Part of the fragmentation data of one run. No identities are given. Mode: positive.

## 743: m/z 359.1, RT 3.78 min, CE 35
340.7 (999)

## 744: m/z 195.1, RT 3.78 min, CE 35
194.6 (999)

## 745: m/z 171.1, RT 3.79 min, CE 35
152.9 (999)

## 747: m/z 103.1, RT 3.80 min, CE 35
99.9 (999)

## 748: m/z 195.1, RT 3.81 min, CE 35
176.8 (999)

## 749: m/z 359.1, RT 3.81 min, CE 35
260.8 (396)
312.8 (48)
313.7 (76)
339.9 (143)
340.7 (999)
341.7 (110)

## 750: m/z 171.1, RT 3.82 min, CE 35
170.7 (999)
171.6 (24)

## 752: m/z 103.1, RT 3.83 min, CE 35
102.5 (999)
103.5 (185)

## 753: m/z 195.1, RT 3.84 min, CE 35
194.6 (999)

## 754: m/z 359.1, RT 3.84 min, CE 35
260.8 (236)
340.7 (999)
341.8 (391)

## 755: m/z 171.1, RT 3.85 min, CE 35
149.8 (999)

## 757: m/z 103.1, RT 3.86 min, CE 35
102.5 (999)

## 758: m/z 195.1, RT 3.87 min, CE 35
194.6 (999)

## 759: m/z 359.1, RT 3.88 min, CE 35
231.0 (71)
255.0 (46)
260.8 (974)
270.8 (175)
282.9 (79)
313.4 (74)
317.8 (58)
322.9 (71)
325.0 (192)
328.8 (45)
341.8 (999)

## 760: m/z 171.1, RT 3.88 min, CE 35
152.9 (999)

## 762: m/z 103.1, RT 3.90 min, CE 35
102.5 (999)
103.6 (154)

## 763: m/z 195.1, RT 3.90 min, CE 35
194.6 (999)

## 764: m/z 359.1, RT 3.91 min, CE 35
254.7 (42)
261.9 (63)
312.7 (83)
313.7 (90)
317.4 (48)
340.7 (999)
348.7 (68)

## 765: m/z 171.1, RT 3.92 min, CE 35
129.8 (999)

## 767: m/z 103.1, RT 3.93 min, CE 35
102.5 (999)
103.6 (104)

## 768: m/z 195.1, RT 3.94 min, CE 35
194.6 (999)

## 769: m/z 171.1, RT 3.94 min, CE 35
126.8 (999)

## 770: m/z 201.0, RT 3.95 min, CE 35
192.1 (999)

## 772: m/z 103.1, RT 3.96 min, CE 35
102.6 (999)
103.6 (100)

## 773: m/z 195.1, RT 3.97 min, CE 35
194.6 (999)

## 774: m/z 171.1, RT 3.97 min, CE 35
168.8 (999)

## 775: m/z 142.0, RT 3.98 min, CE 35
141.5 (999)

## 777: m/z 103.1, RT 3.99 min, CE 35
84.9 (999)

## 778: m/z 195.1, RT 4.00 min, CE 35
176.9 (551)
186.2 (999)

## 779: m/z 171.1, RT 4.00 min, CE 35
168.8 (999)

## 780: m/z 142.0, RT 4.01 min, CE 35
141.4 (999)

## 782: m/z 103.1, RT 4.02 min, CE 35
102.5 (999)
103.5 (112)

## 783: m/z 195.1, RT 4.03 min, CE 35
194.6 (999)

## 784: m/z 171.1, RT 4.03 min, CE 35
170.6 (999)
171.6 (18)

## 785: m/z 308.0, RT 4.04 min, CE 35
246.8 (999)
261.3 (951)
265.0 (892)

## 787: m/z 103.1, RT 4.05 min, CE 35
102.5 (999)
103.5 (128)

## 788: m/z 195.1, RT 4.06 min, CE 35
194.6 (999)

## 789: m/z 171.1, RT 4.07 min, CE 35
170.7 (999)

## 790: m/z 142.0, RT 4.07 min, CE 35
141.4 (999)

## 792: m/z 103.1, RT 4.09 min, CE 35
102.5 (999)
103.5 (105)

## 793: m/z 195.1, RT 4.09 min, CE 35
134.9 (999)

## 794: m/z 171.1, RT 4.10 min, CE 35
170.6 (999)
171.5 (21)

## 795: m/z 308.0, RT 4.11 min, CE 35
129.8 (123)
212.8 (178)
233.9 (671)
262.8 (999)
287.0 (118)
288.0 (215)

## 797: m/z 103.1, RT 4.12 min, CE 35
102.5 (999)
103.5 (145)

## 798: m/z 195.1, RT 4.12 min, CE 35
174.8 (999)
176.8 (149)
186.8 (322)

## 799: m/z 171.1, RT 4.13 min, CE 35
147.8 (999)

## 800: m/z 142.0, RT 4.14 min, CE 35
141.5 (999)

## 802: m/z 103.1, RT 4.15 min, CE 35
102.5 (999)
103.5 (119)

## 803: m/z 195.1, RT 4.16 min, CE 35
174.0 (467)
191.8 (999)

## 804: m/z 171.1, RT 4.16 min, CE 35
170.7 (999)
171.6 (11)

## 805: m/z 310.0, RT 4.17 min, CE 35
263.8 (96)
289.3 (60)
292.5 (999)

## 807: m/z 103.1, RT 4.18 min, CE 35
102.5 (999)
103.6 (204)

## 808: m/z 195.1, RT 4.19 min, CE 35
194.6 (999)

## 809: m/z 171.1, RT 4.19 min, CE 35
152.8 (999)

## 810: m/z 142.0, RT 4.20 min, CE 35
141.5 (999)

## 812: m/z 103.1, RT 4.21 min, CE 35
102.6 (999)
103.5 (159)

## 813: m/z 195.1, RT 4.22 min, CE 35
194.6 (999)

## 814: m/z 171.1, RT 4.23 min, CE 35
170.6 (999)
171.6 (13)

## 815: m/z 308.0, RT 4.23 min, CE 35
238.1 (49)
263.0 (374)
266.1 (77)
279.8 (57)
284.2 (216)
290.7 (999)
298.2 (175)

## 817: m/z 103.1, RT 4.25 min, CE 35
102.5 (999)
103.5 (153)

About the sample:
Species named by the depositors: Solanum lycopersicum
MS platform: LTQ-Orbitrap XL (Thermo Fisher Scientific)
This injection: cultivar: Micro-Tom; tissue: fruit; dev stage: stage 4 fruit; ecotype: Micro-Tom; organism: Solanum lycopersicum
Title: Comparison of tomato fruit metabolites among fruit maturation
